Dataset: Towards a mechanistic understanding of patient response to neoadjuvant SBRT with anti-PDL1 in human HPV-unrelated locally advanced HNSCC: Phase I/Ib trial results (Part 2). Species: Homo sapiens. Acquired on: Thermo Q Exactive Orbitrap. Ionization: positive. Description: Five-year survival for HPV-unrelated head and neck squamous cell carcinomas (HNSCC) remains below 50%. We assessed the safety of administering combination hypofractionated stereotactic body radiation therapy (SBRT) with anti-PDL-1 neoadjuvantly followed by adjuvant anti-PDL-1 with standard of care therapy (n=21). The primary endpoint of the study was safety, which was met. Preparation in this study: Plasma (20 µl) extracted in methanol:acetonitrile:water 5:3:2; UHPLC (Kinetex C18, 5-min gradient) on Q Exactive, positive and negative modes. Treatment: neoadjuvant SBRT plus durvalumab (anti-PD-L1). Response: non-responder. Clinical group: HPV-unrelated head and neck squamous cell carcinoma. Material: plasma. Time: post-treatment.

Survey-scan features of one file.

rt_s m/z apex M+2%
110 98.013 1.5e5 -
110 176.952 1.5e5 -
110 218.978 1.4e5 -
110 371.170 1.3e5 -
110 69.045 1.3e5 -
110 149.096 1.2e5 -
110 130.522 1.1e5 -
110 113.071 1.1e5 -
110 177.102 1.0e5 -
110 186.221 1.0e5 -
110 144.957 8.7e4 -
110 166.991 8.4e4 -
110 195.138 7.0e4 -
110 119.014 5.8e4 -
110 186.986 5.8e4 -
110 378.041 5.7e4 -
110 102.055 5.7e4 -
110 186.112 5.4e4 -
110 109.101 5.3e4 -
110 350.015 3.9e4 -
110 79.498 3.5e4 -
110 183.010 3.4e5 -
110 464.191 3.0e5 -
110 124.087 2.8e5 -
110 271.165 2.1e5 -
110 178.991 1.6e5 -
110 138.995 1.1e5 -
110 98.961 9.2e4 -
110 133.530 9.0e4 -
110 269.042 8.9e4 -
110 270.040 8.8e4 -
110 124.956 8.6e4 -
110 151.035 7.4e4 -
110 125.071 7.3e4 -
110 367.991 6.7e4 -
110 267.042 6.3e4 -
110 72.081 5.7e4 -
110 164.067 5.5e4 -
110 192.022 5.3e4 -
110 241.179 5.3e4 -
